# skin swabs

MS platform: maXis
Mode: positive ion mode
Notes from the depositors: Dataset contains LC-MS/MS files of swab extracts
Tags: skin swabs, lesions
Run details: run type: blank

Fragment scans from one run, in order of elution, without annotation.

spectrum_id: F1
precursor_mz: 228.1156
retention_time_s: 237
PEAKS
(193.142;89);(163.933;100)

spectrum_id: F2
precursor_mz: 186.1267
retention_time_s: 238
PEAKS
(186.128;63);(182.123;11)
(181.126;19);(165.119;7)
(164.117;12);(163.113;100)
(146.104;10);(145.931;5)
(145.100;30);(144.089;5)
(128.099;7);(127.093;5)

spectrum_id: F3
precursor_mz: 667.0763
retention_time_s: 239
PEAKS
(645.811;20);(627.303;24)
(623.030;26);(622.023;100)
(606.954;17);(605.660;19)
(578.687;5);(558.026;19)
(478.969;18);(459.818;28)
(455.985;10);(444.141;9)
(356.825;22);(354.025;28)
(331.956;32);(323.057;25)
(307.260;21);(293.025;6)
(252.917;20);(227.915;7)

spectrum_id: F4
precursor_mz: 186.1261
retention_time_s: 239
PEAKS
(186.129;50);(181.156;5)
(181.122;13);(163.113;100)
(158.115;8);(145.160;4)
(145.103;10);(145.087;5)
(145.065;9);(144.986;5)
(144.867;5);(142.090;5)
(128.068;8);(127.092;17)
(125.982;6);(103.055;6)

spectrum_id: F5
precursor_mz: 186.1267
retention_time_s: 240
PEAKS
(186.128;64);(181.944;4)
(170.050;8);(168.096;8)
(164.113;16);(163.113;100)
(150.994;8);(145.102;32)
(143.090;7);(141.093;8)
(140.065;9);(135.066;8)
(130.071;10);(127.091;18)
(117.975;8);(83.018;7)

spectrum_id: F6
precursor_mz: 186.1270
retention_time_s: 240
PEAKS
(186.128;33);(182.129;5)
(181.128;15);(164.121;8)
(163.115;100);(158.114;5)
(145.109;22);(130.120;7)
(127.092;9);(107.049;7)
(99.057;4)

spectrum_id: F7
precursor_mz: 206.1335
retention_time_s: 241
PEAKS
(206.134;100);(187.122;7)
(184.979;10);(170.117;5)
(162.999;12);(114.971;8)
(102.055;8)

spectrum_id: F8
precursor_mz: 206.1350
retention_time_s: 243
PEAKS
(188.128;100);(170.113;30)
(103.076;31)

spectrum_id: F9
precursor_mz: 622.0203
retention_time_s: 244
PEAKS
(596.446;41);(574.004;58)
(552.095;42);(544.922;49)
(509.854;36);(477.984;45)
(477.722;35);(455.990;81)
(431.943;48);(413.975;44)
(349.963;71);(331.942;45)
(291.948;36);(289.937;34)
(288.939;66);(274.932;55)
(252.919;41);(249.928;39)
(247.984;38);(229.925;100)
(226.895;55);(201.949;35)

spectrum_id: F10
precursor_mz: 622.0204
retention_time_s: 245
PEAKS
(622.028;100);(583.823;4)
(564.735;7);(542.009;4)
(539.988;7);(503.769;4)
(479.941;4);(477.961;6)
(477.839;4);(459.044;6)
(455.996;9);(393.956;5)
(329.955;4);(290.989;4)
(267.933;4);(266.918;5)
(246.923;7);(229.918;7)
(228.116;5);(227.927;4)
(224.941;4);(99.992;7)

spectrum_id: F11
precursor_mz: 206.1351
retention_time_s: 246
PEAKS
(206.136;100);(188.128;15)
(175.113;11);(102.055;22)
(95.088;13)

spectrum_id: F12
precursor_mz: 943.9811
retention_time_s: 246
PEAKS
(943.987;100);(931.816;14)
(792.703;12);(729.836;14)
(675.564;8);(670.335;9)
(619.317;16);(504.271;9)
(441.239;12);(428.170;12)
(421.234;9);(397.274;10)
(386.821;11);(384.263;9)
(381.163;9);(370.962;11)
(353.151;25);(293.076;14)
(272.980;12);(208.115;17)
(201.114;8);(199.991;16)

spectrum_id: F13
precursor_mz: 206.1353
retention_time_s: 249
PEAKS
(206.136;100);(188.123;6)
(175.112;6);(170.113;17)
(169.142;9);(163.942;9)
(163.088;9);(102.051;10)

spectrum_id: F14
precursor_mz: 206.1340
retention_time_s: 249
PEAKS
(206.138;100);(188.129;16)
(170.124;7);(109.092;9)
(104.067;8);(103.052;11)

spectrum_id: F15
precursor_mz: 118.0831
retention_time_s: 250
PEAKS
(118.085;100);(91.053;11)

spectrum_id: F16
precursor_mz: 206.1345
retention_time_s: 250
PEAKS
(206.137;100);(188.125;21)
(188.101;5);(187.052;12)
(170.121;13);(119.085;8)
(76.073;11)

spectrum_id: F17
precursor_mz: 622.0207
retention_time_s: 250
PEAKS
(622.027;100);(604.962;3)
(546.793;3);(541.016;3)
(540.004;12);(501.103;2)
(478.018;3);(476.985;3)
(411.984;3);(394.969;2)
(391.986;5);(349.963;3)
(313.226;3);(310.004;4)
(291.939;4);(269.947;3)
(228.119;5);(227.927;3)
(210.913;4);(209.965;3)
(188.049;3);(133.990;4)

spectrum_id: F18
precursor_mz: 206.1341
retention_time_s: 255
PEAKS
(206.135;100);(188.127;13)
(171.115;3);(141.087;6)
(76.070;12)

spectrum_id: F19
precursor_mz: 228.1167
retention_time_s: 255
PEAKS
(228.119;100);(211.118;11)
(208.017;6);(188.111;8)
(130.975;7)

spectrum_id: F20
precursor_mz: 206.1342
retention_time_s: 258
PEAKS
(206.136;100);(189.130;5)
(188.126;15);(170.113;9)
(164.087;4);(163.934;11)
(161.124;6);(80.942;8)

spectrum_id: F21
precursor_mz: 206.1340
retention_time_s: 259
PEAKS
(206.137;100);(189.131;11)
(188.135;6);(163.120;10)
(159.967;7);(147.003;14)
(102.052;8);(76.071;8)

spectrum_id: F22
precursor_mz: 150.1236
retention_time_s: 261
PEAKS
(150.127;100);(132.004;8)
(119.086;10);(91.054;29)

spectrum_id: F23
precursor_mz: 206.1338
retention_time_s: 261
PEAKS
(206.138;100);(189.131;4)
(188.124;11);(176.127;11)
(170.127;5);(127.110;2)
(125.984;2);(120.937;6)

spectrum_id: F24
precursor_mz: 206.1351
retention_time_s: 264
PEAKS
(206.136;100);(189.128;6)
(188.141;10);(188.123;12)
(121.072;8)

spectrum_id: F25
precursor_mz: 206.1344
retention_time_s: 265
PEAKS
(206.136;100);(188.123;14)
(178.946;7);(76.078;18)

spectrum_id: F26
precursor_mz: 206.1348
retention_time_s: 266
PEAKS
(206.137;100);(188.123;17)
(185.021;7);(177.068;7)
(170.125;10);(155.014;5)
(90.975;4)

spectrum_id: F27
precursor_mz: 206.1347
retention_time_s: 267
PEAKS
(206.136;100);(188.126;17)
(170.114;22);(95.048;13)

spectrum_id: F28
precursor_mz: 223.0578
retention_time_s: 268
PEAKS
(210.017;68);(207.029;90)
(190.997;87);(181.115;100)
(163.026;63);(160.984;67)
(141.953;79);(133.060;20)
(122.070;67)

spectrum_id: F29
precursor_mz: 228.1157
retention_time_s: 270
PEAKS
(228.119;100);(191.177;16)
(186.951;18);(181.157;12)
(169.979;12);(165.165;7)
(150.988;14);(133.970;18)

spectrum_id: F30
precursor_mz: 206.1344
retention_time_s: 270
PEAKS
(206.137;100);(188.130;11)
(171.150;2);(171.116;5)
(170.115;30);(152.099;7)
(115.074;5);(102.051;11)

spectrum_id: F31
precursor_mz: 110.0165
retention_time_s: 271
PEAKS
(98.587;8);(98.510;100)
(97.511;30);(89.504;52)

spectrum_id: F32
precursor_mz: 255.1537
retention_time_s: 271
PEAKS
(238.096;6);(236.234;6)
(232.926;7);(219.205;6)
(212.988;11);(209.154;5)
(196.142;18);(196.098;6)
(195.175;11);(195.135;100)
(195.101;6);(191.140;5)
(149.124;14);(131.927;10)

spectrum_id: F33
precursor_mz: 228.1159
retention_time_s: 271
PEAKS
(212.093;100);(187.884;55)
(101.066;16)

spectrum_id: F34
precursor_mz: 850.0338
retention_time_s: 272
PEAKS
(828.143;11);(817.982;16)
(810.972;16);(809.001;40)
(808.220;18);(808.073;12)
(808.008;100);(796.818;11)
(793.451;7);(704.018;18)
(697.495;21);(676.027;15)
(675.975;16);(616.679;10)
(604.061;12);(575.885;19)
(333.984;5);(272.133;21)
(257.160;23);(228.125;21)
(175.981;25);(167.936;17)

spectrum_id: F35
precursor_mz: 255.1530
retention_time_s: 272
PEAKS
(237.234;16);(219.136;10)
(210.945;14);(195.907;20)
(195.134;100);(175.131;17)
(163.086;26);(153.091;15)
(139.076;23);(137.097;13)
(89.063;14)

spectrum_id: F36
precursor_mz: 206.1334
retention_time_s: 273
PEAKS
(188.128;100);(171.117;57)
(170.123;69);(76.074;93)

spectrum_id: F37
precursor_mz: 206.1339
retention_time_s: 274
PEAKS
(206.137;100);(186.960;23)
(170.113;10);(164.958;13)
(113.060;14)

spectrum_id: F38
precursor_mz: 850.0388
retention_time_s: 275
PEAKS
(850.038;45);(811.225;13)
(809.011;36);(808.004;100)
(772.945;26);(770.923;35)
(764.833;30);(709.136;40)
(635.965;25);(564.896;18)
(544.554;25);(471.848;26)
(449.786;16);(428.914;19)
(419.100;21);(372.715;17)
(362.705;29);(298.907;22)
(284.030;28);(228.124;81)
(227.921;23);(195.109;32)

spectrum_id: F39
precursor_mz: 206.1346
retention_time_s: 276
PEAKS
(206.138;100);(188.116;18)
(170.117;15);(160.144;13)
(152.971;10)

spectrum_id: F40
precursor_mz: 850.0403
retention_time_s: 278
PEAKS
(850.044;17);(817.460;11)
(811.817;10);(808.131;11)
(807.998;100);(771.108;12)
(765.441;14);(738.090;10)
(723.711;9);(658.620;9)
(656.984;18);(622.064;10)
(563.961;10);(451.955;29)
(416.030;16);(413.263;14)
(411.937;18);(393.700;10)
(366.252;9);(341.917;12)
(305.970;14);(300.975;14)

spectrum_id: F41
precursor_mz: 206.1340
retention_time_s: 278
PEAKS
(206.138;100);(189.153;11)
(188.128;11);(170.116;7)
(134.954;8);(102.053;6)
(95.046;10);(85.073;8)

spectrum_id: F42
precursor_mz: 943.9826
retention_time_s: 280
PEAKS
(943.989;100);(882.732;16)
(857.097;38);(852.933;16)
(836.404;16);(806.160;16)
(772.350;19);(681.945;25)
(672.789;23);(668.426;19)
(663.380;16);(651.365;22)
(595.011;27);(557.038;17)
(526.633;15);(492.743;22)
(465.254;16);(435.219;17)
(339.897;24);(309.272;16)
(228.118;42);(226.106;32)

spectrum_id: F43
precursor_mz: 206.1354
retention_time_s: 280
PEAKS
(206.137;100);(188.126;54)
(170.115;10);(131.067;4)
(76.074;18)

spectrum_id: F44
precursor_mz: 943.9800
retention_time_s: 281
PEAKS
(943.984;100);(940.568;15)
(937.373;15);(883.433;20)
(822.662;12);(790.771;9)
(786.966;9);(696.792;7)
(653.862;14);(631.543;16)
(615.844;12);(584.670;16)
(580.867;7);(578.792;4)
(566.283;3);(529.819;10)
(527.911;4);(509.082;16)
(469.937;11);(449.145;11)
(332.227;22);(323.871;12)

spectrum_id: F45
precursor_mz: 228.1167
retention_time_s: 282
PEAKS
(228.118;100);(224.046;11)

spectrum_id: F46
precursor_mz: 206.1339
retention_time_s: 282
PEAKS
(202.999;60);(188.119;25)
(102.050;64);(82.943;56)
(76.077;100)

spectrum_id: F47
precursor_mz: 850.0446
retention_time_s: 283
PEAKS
(850.043;29);(847.021;26)
(822.945;17);(809.007;38)
(807.996;100);(721.062;27)
(664.967;26);(660.996;6)
(649.531;23);(644.913;26)
(633.667;17);(563.951;23)
(556.940;21);(531.057;25)
(498.757;11);(436.770;43)
(375.980;26);(355.162;4)
(355.112;15);(228.130;35)
(221.129;28)

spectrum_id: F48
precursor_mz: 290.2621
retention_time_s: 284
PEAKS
(263.271;29);(262.860;33)
(247.010;100);(243.873;25)
(242.246;86);(134.927;55)
(122.074;69)

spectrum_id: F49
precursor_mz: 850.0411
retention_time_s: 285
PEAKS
(850.032;36);(808.009;100)
(807.937;18);(802.960;15)
(783.529;12);(770.250;16)
(677.902;20);(611.367;9)
(603.944;18);(564.948;9)
(540.834;13);(535.977;14)
(476.057;9);(386.823;17)
(358.144;15);(353.169;17)
(352.851;24);(295.141;28)
(291.919;16);(267.985;8)
(228.114;20);(139.075;11)

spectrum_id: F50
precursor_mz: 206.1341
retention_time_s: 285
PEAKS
(171.131;74);(151.909;100)

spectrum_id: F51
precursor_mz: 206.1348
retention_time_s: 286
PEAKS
(206.138;100);(200.028;6)
(188.128;9);(143.994;18)
(140.065;14);(102.055;10)

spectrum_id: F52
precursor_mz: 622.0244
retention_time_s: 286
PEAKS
(622.027;100);(582.411;7)
(549.164;5);(540.005;9)
(493.175;6);(488.951;4)
(475.996;4);(437.027;6)
(398.960;5);(393.957;5)
(371.950;5);(352.964;4)
(331.948;15);(325.021;5)
(311.942;12);(303.941;5)
(289.944;7);(272.833;4)
(269.933;8);(250.016;6)
(187.968;6);(164.059;4)

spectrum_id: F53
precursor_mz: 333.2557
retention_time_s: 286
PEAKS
(315.197;10);(310.028;13)
(298.240;5);(297.230;14)
(279.259;19);(279.231;100)
(274.039;13);(261.217;29)
(219.024;5);(194.932;15)
(183.136;15);(167.142;13)
(163.112;9);(149.124;28)
(133.100;25);(109.095;37)
(95.090;33)

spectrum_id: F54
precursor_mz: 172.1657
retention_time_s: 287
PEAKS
(172.167;100);(167.948;7)
(150.015;12);(132.932;12)
(132.004;14);(131.924;17)
(102.073;12);(97.102;15)

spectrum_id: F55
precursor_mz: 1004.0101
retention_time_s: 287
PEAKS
(980.511;15);(947.994;22)
(945.971;17);(944.982;21)
(943.989;100);(938.278;26)
(910.585;22);(879.738;73)
(850.935;14);(825.179;25)
(764.586;24);(645.015;18)
(637.314;16);(608.777;15)
(450.883;26);(441.252;24)
(428.881;18);(389.153;20)
(365.007;20);(278.126;14)
(167.075;32);(159.090;24)

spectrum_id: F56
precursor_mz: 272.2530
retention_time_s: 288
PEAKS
(272.253;47);(255.254;24)
(255.155;23);(254.243;100)
(231.113;8);(104.056;18)

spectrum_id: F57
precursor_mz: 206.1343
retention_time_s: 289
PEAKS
(206.138;100);(189.121;7)
(188.126;10);(164.941;6)
(152.104;11);(102.050;7)
(76.070;7)

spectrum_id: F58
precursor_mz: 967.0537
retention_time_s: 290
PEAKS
(965.532;11);(931.738;4)
(923.026;16);(922.012;100)
(790.027;5);(789.981;6)
(783.700;7);(677.973;4)
(633.593;4);(321.922;5)
(195.059;5)

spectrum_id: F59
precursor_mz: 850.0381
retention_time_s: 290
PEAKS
(850.030;16);(847.162;13)
(808.097;14);(808.000;100)
(784.900;14);(755.800;14)
(698.393;17);(683.400;15)
(676.013;15);(557.676;14)
(550.658;14);(497.245;11)
(475.809;15);(441.982;14)
(408.987;14);(406.944;16)
(372.827;14);(319.938;14)
(228.105;13);(191.108;13)
(190.853;21);(181.063;23)

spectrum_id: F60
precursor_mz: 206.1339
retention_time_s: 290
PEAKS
(206.138;100);(188.125;55)
(175.114;17);(102.056;34)

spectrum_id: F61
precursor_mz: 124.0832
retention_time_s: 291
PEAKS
(124.087;100);(107.058;28)
(96.080;25)

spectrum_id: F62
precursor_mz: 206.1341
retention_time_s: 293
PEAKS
(206.136;100);(189.133;10)
(188.130;8);(160.136;13)
(153.002;7);(76.076;11)

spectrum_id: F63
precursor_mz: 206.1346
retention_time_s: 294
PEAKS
(188.127;32);(170.116;100)
(112.074;37);(102.058;40)
(80.946;56)
